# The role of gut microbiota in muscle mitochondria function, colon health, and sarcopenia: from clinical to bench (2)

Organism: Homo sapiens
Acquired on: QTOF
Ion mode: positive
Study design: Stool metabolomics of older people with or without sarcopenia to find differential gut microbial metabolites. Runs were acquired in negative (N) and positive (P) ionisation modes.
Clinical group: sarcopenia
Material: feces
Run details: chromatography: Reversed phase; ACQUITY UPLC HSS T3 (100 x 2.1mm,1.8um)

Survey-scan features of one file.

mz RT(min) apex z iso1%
244.202 1.33 1.4e4 1 11
230.102 1.33 2.8e3 1 13
201.196 1.33 2.7e3 1 13
270.095 1.33 2.0e3 - -
86.061 1.36 1.5e4 1 4
264.109 1.36 2.4e3 1 22
157.097 1.36 2.0e3 - -
160.097 1.37 2.1e3 - -
151.061 1.41 3.4e3 - -
153.066 1.42 1.7e3 - -
217.155 1.43 3.4e3 1 12
137.045 1.44 3.1e3 - -
182.067 1.47 1.3e3 - -
434.189 1.48 3.9e4 1 13
121.065 1.48 9.4e3 - -
152.107 1.48 6.3e3 1 10
152.057 1.48 1.9e3 - -
313.089 1.49 1.8e4 1 9
308.134 1.49 1.6e4 1 9
329.063 1.49 1.2e4 1 8
254.161 1.49 1.2e4 1 10
111.044 1.49 1.3e3 - -
175.060 1.50 2.6e3 - -
127.039 1.50 2.3e3 - -
129.055 1.50 1.4e3 - -
109.028 1.50 1.3e3 - -
273.097 1.52 5.4e3 1 13
190.945 1.53 2.2e3 - -
302.207 1.56 1.3e3 - -
264.090 1.60 1.9e4 1 10
279.101 1.60 1.7e3 - -
382.149 1.61 1.3e3 1 25
324.128 1.62 2.8e3 1 13
180.102 1.62 2.1e3 - -
271.081 1.63 1.4e3 - -
329.083 1.63 1.3e3 - -
131.950 1.65 1.7e3 - -
172.977 1.66 2.5e3 - -
98.976 1.66 5.7e4 1 2
173.961 1.66 1.4e4 1 6
114.948 1.66 9.9e3 - -
260.160 1.66 1.6e3 - -
155.975 1.67 5.6e3 - -
124.024 1.67 2.8e3 - -
150.055 1.69 1.8e3 - -
82.998 1.70 1.4e3 - -
268.104 1.71 6.0e4 1 7
136.062 1.71 1.0e4 - -
72.938 1.71 4.3e3 - -
203.139 1.71 2.2e3 - -
214.987 1.72 3.9e3 1 10
132.102 1.72 1.8e3 - -
231.084 1.73 2.0e3 - -
219.134 1.73 2.0e3 - -
232.003 1.73 1.7e3 - -
189.124 1.74 2.9e3 - -
233.149 1.75 3.0e3 1 13
203.059 1.75 2.2e3 - -
157.018 1.77 3.9e3 - -
254.139 1.77 1.4e3 - -
250.094 1.77 1.3e3 - -
173.129 1.78 2.2e4 1 6
173.165 1.78 6.5e3 1 8
195.111 1.78 6.4e3 1 8
131.118 1.78 6.2e3 - -
114.092 1.78 4.1e3 - -
252.109 1.79 1.8e4 1 9
131.049 1.81 6.2e3 1 8
264.054 1.81 4.8e3 1 11
77.039 1.81 4.6e3 - -
91.055 1.81 1.9e3 - -
339.039 1.81 1.4e3 - -
120.081 1.81 2.0e5 1 5
166.087 1.81 1.8e5 1 6
103.055 1.81 1.6e4 1 8
107.049 1.81 3.9e3 1 7
79.055 1.81 2.2e3 - -
149.060 1.81 2.2e3 - -
204.033 1.81 1.8e3 - -
93.070 1.81 1.5e3 - -
285.144 1.84 1.7e3 - -
191.118 1.85 2.3e3 - -
189.124 1.86 3.5e3 - -
205.097 1.86 3.2e3 1 13
167.056 1.86 2.3e3 - -
160.076 1.86 2.1e3 - -
158.997 1.87 3.9e3 - -
162.055 1.87 2.4e3 - -
127.050 1.87 1.8e3 - -
313.090 1.88 2.4e4 1 8
273.097 1.88 3.6e3 1 15
329.063 1.88 3.3e3 1 14
233.150 1.88 2.8e3 1 13
308.134 1.88 2.7e3 1 14
261.144 1.88 2.1e3 - -
175.060 1.88 1.6e3 - -
243.134 1.88 1.5e3 - -
111.044 1.88 1.5e3 - -
203.139 1.89 2.7e3 1 14
127.039 1.89 1.4e3 - -
244.104 1.91 3.0e3 1 17
168.077 1.91 2.8e3 - -
126.066 1.91 2.2e3 - -
100.077 1.96 1.0e6 1 4
122.058 1.96 5.0e4 1 4
198.044 1.96 3.2e4 1 5
297.113 1.96 1.9e4 1 12
273.029 1.96 7.9e3 1 9
199.144 1.96 6.0e3 1 10
281.135 1.96 5.8e3 1 23
396.180 1.96 5.4e3 1 14
399.155 1.96 4.7e3 1 15
214.016 1.96 4.0e3 1 10
82.065 1.96 3.9e3 - -
312.077 1.96 3.0e3 - -
119.050 1.96 2.8e3 - -
182.066 1.96 2.4e3 1 21
213.008 1.96 2.2e3 - -
380.203 1.96 2.1e3 1 31
138.023 1.96 2.1e3 - -
168.584 1.96 1.4e3 - -
372.135 1.96 1.4e3 - -
383.177 1.96 1.4e3 1 26
300.087 1.96 4.8e3 1 12
372.097 1.96 3.1e3 1 20
69.516 1.96 3.0e3 - -
201.018 1.96 2.9e3 - -
280.047 1.97 1.8e3 - -
255.084 1.99 2.0e3 - -
247.129 1.99 1.7e3 - -
231.170 2.01 4.2e3 1 11
217.104 2.02 4.0e3 - -
195.122 2.02 2.3e3 - -
182.079 2.03 3.8e3 1 7
160.097 2.03 3.4e3 - -
261.144 2.04 2.3e3 1 15
243.134 2.04 1.5e3 - -
232.154 2.05 2.1e3 - -
283.079 2.05 2.0e3 - -
187.065 2.05 1.7e3 - -
220.118 2.06 7.2e3 1 9
242.100 2.06 2.8e3 - -
271.081 2.06 1.5e3 - -
79.021 2.08 7.9e3 - -
281.186 2.09 2.4e3 1 16
229.154 2.10 3.4e3 1 12
140.002 2.11 6.8e3 - -
247.129 2.13 1.8e3 - -
243.086 2.14 2.0e3 - -
265.068 2.14 1.4e3 - -
311.073 2.15 4.6e3 1 10
306.118 2.15 3.0e3 1 16
127.039 2.15 2.5e3 - -
237.160 2.15 2.0e3 - -
327.047 2.15 1.5e3 - -
224.128 2.18 2.9e4 1 10
231.170 2.18 1.4e4 1 12
165.054 2.18 6.9e3 1 8
173.165 2.19 1.6e3 - -
111.044 2.21 4.0e3 - -
225.074 2.21 2.0e3 - -
409.146 2.23 1.8e3 1 22
208.133 2.23 1.4e3 - -
188.067 2.25 2.2e3 - -
131.118 2.25 1.5e3 - -
288.123 2.25 1.4e3 - -
209.126 2.26 2.9e3 - -
101.950 2.26 2.9e3 - -
185.129 2.26 2.3e3 - -
187.145 2.28 1.3e4 1 10
145.134 2.28 2.7e3 - -
181.097 2.30 3.3e3 - -
138.092 2.30 1.9e3 - -
105.070 2.31 2.8e3 - -
122.096 2.31 1.5e3 - -
275.109 2.31 1.4e3 - -
314.091 2.33 2.9e3 1 12
267.171 2.35 3.5e5 1 11
250.144 2.35 1.0e4 1 12
137.060 2.35 4.5e3 1 10
72.081 2.35 2.8e3 - -
210.129 2.35 5.9e3 1 11
192.095 2.35 4.9e3 - -
193.102 2.35 2.7e3 - -
188.070 2.38 2.0e4 1 8
205.097 2.38 1.2e4 1 8
312.155 2.38 2.0e3 1 21
146.060 2.38 1.9e3 - -
261.131 2.39 1.3e4 1 7
239.149 2.39 8.1e3 1 8
231.170 2.40 2.9e3 1 17
181.097 2.40 2.8e3 - -
138.092 2.40 2.5e3 - -
200.047 2.43 1.3e4 1 9
154.042 2.43 7.8e3 1 7
311.073 2.43 1.4e3 - -
144.048 2.47 1.9e3 - -
249.123 2.47 1.4e3 - -
265.155 2.56 1.5e3 - -
295.115 2.57 1.5e3 - -
